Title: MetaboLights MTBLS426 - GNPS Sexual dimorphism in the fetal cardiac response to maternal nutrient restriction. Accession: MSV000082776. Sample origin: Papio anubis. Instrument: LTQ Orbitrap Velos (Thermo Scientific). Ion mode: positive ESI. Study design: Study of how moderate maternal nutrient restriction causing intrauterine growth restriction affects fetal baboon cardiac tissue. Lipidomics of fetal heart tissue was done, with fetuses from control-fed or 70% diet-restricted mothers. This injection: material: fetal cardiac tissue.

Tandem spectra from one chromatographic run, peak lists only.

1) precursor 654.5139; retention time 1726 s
moz=638.6686 | int=100
moz=312.3562 | int=35
moz=311.3544 | int=27
moz=637.8448 | int=7

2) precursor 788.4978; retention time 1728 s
moz=770.6585 | int=100
moz=184.0108 | int=88
moz=754.5782 | int=50
moz=603.6425 | int=38
moz=647.5854 | int=25
moz=364.3987 | int=23
moz=729.7052 | int=18
moz=752.7415 | int=11
moz=548.4714 | int=9
moz=756.6970 | int=8
moz=736.6679 | int=6
moz=266.3206 | int=6
moz=185.1107 | int=6
moz=771.7578 | int=5
moz=373.4142 | int=5
moz=425.4570 | int=5
moz=656.5500 | int=5
moz=728.7993 | int=5
moz=700.5480 | int=5
moz=740.8793 | int=5
moz=407.4012 | int=5
moz=690.4871 | int=4
moz=325.3106 | int=4
moz=307.1986 | int=4

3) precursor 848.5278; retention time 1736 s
moz=830.7413 | int=100
moz=676.5127 | int=79
moz=798.7615 | int=61
moz=730.5724 | int=50
moz=707.7022 | int=27
moz=816.7982 | int=26
moz=392.3015 | int=25
moz=812.7768 | int=21
moz=571.4867 | int=17
moz=780.7003 | int=15
moz=341.3578 | int=14
moz=686.5176 | int=12
moz=694.5706 | int=11
moz=663.7767 | int=10
moz=563.4777 | int=9
moz=183.9819 | int=9
moz=689.7747 | int=9
moz=533.6133 | int=8
moz=668.5678 | int=8
moz=656.5079 | int=8
moz=831.7114 | int=8
moz=653.5844 | int=7
moz=577.5695 | int=7
moz=794.6675 | int=5
moz=829.5704 | int=5
moz=712.5618 | int=5
moz=785.8998 | int=5
moz=670.8301 | int=4

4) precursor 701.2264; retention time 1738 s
moz=645.2976 | int=100
moz=433.1685 | int=20
moz=377.1353 | int=17
moz=589.2260 | int=12
moz=683.6794 | int=7
moz=641.4602 | int=5

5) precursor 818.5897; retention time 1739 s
moz=800.6982 | int=100
moz=633.7019 | int=20
moz=782.7704 | int=10
moz=183.9871 | int=7
moz=677.7039 | int=6

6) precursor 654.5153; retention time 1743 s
moz=637.6082 | int=100
moz=311.3200 | int=61
moz=636.9885 | int=17

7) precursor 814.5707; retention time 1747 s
moz=796.5979 | int=100
moz=673.6084 | int=35
moz=184.0297 | int=27
moz=629.7586 | int=17
moz=778.6284 | int=16
moz=755.7083 | int=10
moz=754.7029 | int=8
moz=797.6160 | int=7
moz=714.7009 | int=7
moz=674.6163 | int=7
moz=655.5753 | int=6
moz=574.4080 | int=5

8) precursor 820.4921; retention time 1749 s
moz=802.7444 | int=100
moz=364.2707 | int=78
moz=679.7076 | int=22
moz=761.6351 | int=18
moz=635.6329 | int=16
moz=784.7148 | int=14
moz=777.6296 | int=13
moz=184.0979 | int=12
moz=582.5801 | int=10
moz=536.4897 | int=9
moz=580.4592 | int=8
moz=803.7482 | int=7
moz=661.7289 | int=7
moz=457.3888 | int=6
moz=518.3759 | int=6
moz=564.3083 | int=5
moz=431.3683 | int=5
moz=342.2062 | int=5
moz=696.6599 | int=4

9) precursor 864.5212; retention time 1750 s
moz=184.0730 | int=100
moz=341.3043 | int=76
moz=563.3932 | int=35
moz=395.3142 | int=31
moz=533.3829 | int=19
moz=163.0749 | int=19
moz=545.3828 | int=13
moz=121.0645 | int=11
moz=439.3414 | int=10
moz=571.4006 | int=9
moz=187.0752 | int=7
moz=159.0803 | int=6
moz=681.5018 | int=6
moz=310.3091 | int=6
moz=223.0963 | int=6
moz=149.0600 | int=5
moz=219.1007 | int=5
moz=205.0842 | int=5
moz=97.1009 | int=5
moz=231.1016 | int=5
moz=559.3975 | int=4
moz=155.0116 | int=4
moz=107.0489 | int=4
moz=591.2227 | int=4

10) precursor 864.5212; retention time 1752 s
moz=846.5960 | int=100
moz=533.5024 | int=69
moz=723.6941 | int=55
moz=341.3765 | int=51
moz=571.4542 | int=46
moz=577.4618 | int=37
moz=563.5719 | int=36
moz=656.6069 | int=33
moz=545.4817 | int=26
moz=668.5941 | int=26
moz=674.5545 | int=23
moz=704.5181 | int=21
moz=686.4904 | int=20
moz=694.4596 | int=18
moz=479.5217 | int=16
moz=559.5560 | int=15
moz=439.4844 | int=14
moz=828.5666 | int=13
moz=682.4898 | int=12
moz=718.6929 | int=11
moz=805.6655 | int=11
moz=515.5016 | int=9
moz=675.5833 | int=8
moz=847.3816 | int=7
moz=392.3246 | int=7
moz=679.7203 | int=7
moz=587.5742 | int=7
moz=482.5436 | int=6

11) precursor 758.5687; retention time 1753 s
moz=183.9723 | int=100
moz=740.6486 | int=23
moz=617.5760 | int=12
moz=573.5267 | int=5
moz=749.7599 | int=5
moz=634.7108 | int=5
moz=699.6180 | int=4

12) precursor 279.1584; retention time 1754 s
moz=205.0384 | int=100
moz=149.0259 | int=58
moz=261.3007 | int=55
moz=167.0831 | int=8
moz=221.1760 | int=5

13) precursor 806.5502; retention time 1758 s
moz=788.7351 | int=100
moz=184.0461 | int=88
moz=772.7679 | int=87
moz=706.6312 | int=53
moz=771.7809 | int=40
moz=688.6437 | int=37
moz=756.8011 | int=29
moz=650.6509 | int=19
moz=774.7902 | int=16
moz=747.7075 | int=16
moz=634.5839 | int=15
moz=718.6594 | int=13
moz=770.7354 | int=12
moz=466.3320 | int=11
moz=621.6998 | int=9
moz=534.3596 | int=8
moz=516.4683 | int=8
moz=623.7588 | int=7
moz=773.9924 | int=6
moz=566.4927 | int=6
moz=665.6608 | int=5
moz=789.7416 | int=5
moz=705.8027 | int=5
moz=412.3039 | int=5
moz=746.6179 | int=5

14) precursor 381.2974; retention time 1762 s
moz=363.3042 | int=100
moz=109.1011 | int=44
moz=340.3624 | int=37
moz=166.9621 | int=33
moz=243.2626 | int=31

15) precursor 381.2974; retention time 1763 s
moz=363.4158 | int=100
moz=323.3513 | int=18
moz=321.2725 | int=18
moz=255.2954 | int=14
moz=351.8522 | int=11
moz=273.2315 | int=11
moz=345.2280 | int=10
moz=259.2936 | int=8
moz=269.2767 | int=8
moz=173.2015 | int=8
moz=371.9284 | int=8
moz=303.3489 | int=7
moz=193.2226 | int=6
moz=231.2473 | int=6
moz=223.2766 | int=6
moz=122.8380 | int=6
moz=364.3324 | int=6
moz=293.2400 | int=5

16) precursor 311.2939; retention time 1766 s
moz=293.2943 | int=100
moz=294.1495 | int=29
moz=269.2521 | int=20
moz=265.2412 | int=13
moz=227.2286 | int=12
moz=219.1748 | int=12
moz=288.0159 | int=11
moz=251.1078 | int=11
moz=122.9662 | int=10
moz=196.0478 | int=9
moz=255.2255 | int=9
moz=182.1116 | int=9
moz=111.0391 | int=8
moz=151.1984 | int=8
moz=149.1726 | int=8
moz=268.1312 | int=8
moz=252.1212 | int=7
moz=95.0551 | int=7
moz=223.0533 | int=7
moz=109.0746 | int=7
moz=205.1836 | int=6
moz=191.1164 | int=6
moz=211.1418 | int=5
moz=267.2870 | int=5
moz=153.1691 | int=5
moz=237.1023 | int=5
moz=185.2325 | int=5
moz=165.1156 | int=5

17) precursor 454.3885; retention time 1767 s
moz=395.4555 | int=100
moz=437.4443 | int=70
moz=436.5221 | int=42
moz=283.2504 | int=13
moz=412.3407 | int=12
moz=269.2607 | int=10
moz=156.9495 | int=10
moz=339.4106 | int=9
moz=325.3860 | int=9
moz=223.2056 | int=7
moz=255.2899 | int=7
moz=312.7759 | int=7
moz=419.4302 | int=7
moz=297.3691 | int=7
moz=418.4279 | int=7
moz=141.9400 | int=6
moz=183.1440 | int=5
moz=199.1314 | int=5
moz=366.4267 | int=5
moz=344.2766 | int=5
moz=228.1413 | int=5
moz=429.8943 | int=5
moz=145.1658 | int=4

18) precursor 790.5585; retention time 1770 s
moz=772.6889 | int=100
moz=605.6320 | int=17
moz=183.9903 | int=15
moz=690.5925 | int=7

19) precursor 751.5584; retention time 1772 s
moz=481.3847 | int=100
moz=733.6538 | int=60
moz=183.9635 | int=21
moz=463.3916 | int=13
moz=467.4464 | int=10
moz=225.1033 | int=6

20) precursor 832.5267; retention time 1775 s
moz=814.6876 | int=100
moz=798.6700 | int=35
moz=796.7298 | int=31
moz=691.8423 | int=28
moz=573.5485 | int=21
moz=673.7543 | int=15
moz=655.6093 | int=14
moz=184.0461 | int=13
moz=591.5359 | int=10
moz=732.6090 | int=8
moz=714.7240 | int=7
moz=660.6886 | int=7
moz=773.7030 | int=6
moz=780.7130 | int=6
moz=676.6645 | int=5
moz=392.3774 | int=5
moz=744.6106 | int=5
moz=789.7446 | int=4

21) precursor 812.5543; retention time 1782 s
moz=753.6343 | int=100
moz=794.6426 | int=81
moz=184.0131 | int=31
moz=627.7089 | int=30
moz=671.7740 | int=18
moz=629.6747 | int=12
moz=776.7187 | int=9
moz=752.5296 | int=7
moz=754.6993 | int=6
moz=653.6511 | int=5
moz=795.5757 | int=4

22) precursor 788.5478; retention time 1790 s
moz=770.6791 | int=100
moz=184.0249 | int=63
moz=603.6093 | int=22
moz=647.6185 | int=8
moz=729.7161 | int=5

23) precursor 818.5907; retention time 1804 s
moz=800.6579 | int=100
moz=633.5685 | int=20
moz=782.5984 | int=12
moz=183.9691 | int=9

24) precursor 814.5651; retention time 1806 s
moz=796.6816 | int=100
moz=184.0231 | int=25
moz=673.6544 | int=23
moz=778.6992 | int=14
moz=629.7166 | int=11
moz=574.4216 | int=11
moz=755.6275 | int=10
moz=658.6058 | int=10
moz=655.7609 | int=7
moz=674.6180 | int=7
moz=714.6915 | int=5
moz=754.7466 | int=5
moz=797.7928 | int=5

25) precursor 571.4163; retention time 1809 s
moz=554.7132 | int=100
moz=553.4902 | int=43
moz=562.8105 | int=30
moz=285.3269 | int=21
moz=541.7366 | int=21
moz=512.9083 | int=16
moz=513.5724 | int=16
moz=339.6562 | int=16
moz=309.3048 | int=13
moz=499.5017 | int=12
moz=377.8787 | int=11
moz=561.9606 | int=10
moz=550.4348 | int=8
moz=486.3195 | int=8
moz=535.5740 | int=8
moz=498.5097 | int=7
moz=412.3983 | int=7
moz=527.6453 | int=7
moz=529.4572 | int=7
moz=512.1003 | int=7
moz=495.5217 | int=7
moz=476.5465 | int=7
moz=563.5101 | int=6
moz=552.2675 | int=6
moz=313.2866 | int=5
moz=273.2229 | int=5
moz=444.3627 | int=5
moz=219.1922 | int=5

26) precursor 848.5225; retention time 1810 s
moz=830.6903 | int=100
moz=688.6558 | int=64
moz=392.3324 | int=37
moz=780.6581 | int=33
moz=707.6339 | int=32
moz=812.7093 | int=27
moz=676.6862 | int=24
moz=571.5679 | int=22
moz=663.8159 | int=19
moz=694.5486 | int=18
moz=798.7214 | int=18
moz=816.7311 | int=18
moz=341.3595 | int=17
moz=184.0747 | int=16
moz=702.5226 | int=15
moz=730.6509 | int=15
moz=718.6724 | int=12
moz=831.5523 | int=12
moz=732.5477 | int=10
moz=466.3790 | int=9
moz=457.3502 | int=8
moz=787.8126 | int=7
moz=704.8334 | int=7
moz=448.4724 | int=7
moz=577.6239 | int=7
moz=795.7095 | int=6
moz=658.7797 | int=6
moz=814.8640 | int=6

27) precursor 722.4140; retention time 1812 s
moz=722.4127 | int=100
moz=532.2778 | int=59
moz=213.1248 | int=25
moz=184.0731 | int=17
moz=533.2803 | int=6
moz=191.1430 | int=4

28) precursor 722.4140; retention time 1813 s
moz=532.3738 | int=100
moz=533.4152 | int=21
moz=704.7317 | int=12
moz=705.6067 | int=9
moz=184.1091 | int=6
moz=213.0502 | int=4
moz=468.3852 | int=4
moz=662.5838 | int=4

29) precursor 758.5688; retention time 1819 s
moz=184.0007 | int=100
moz=740.5514 | int=20
moz=617.6643 | int=18
moz=699.5552 | int=6
moz=518.3245 | int=6
moz=599.6494 | int=5
moz=741.1808 | int=4

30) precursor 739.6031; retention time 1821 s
moz=399.2950 | int=100
moz=184.0726 | int=18
moz=665.5495 | int=13
moz=696.3604 | int=6
moz=589.7924 | int=6
moz=475.4675 | int=6
moz=539.1092 | int=6
moz=469.2311 | int=6
moz=258.1199 | int=5
moz=563.2028 | int=5
moz=325.2514 | int=5
moz=236.8513 | int=5
moz=102.8850 | int=5
moz=259.0762 | int=5
moz=172.7897 | int=4
moz=259.9076 | int=4
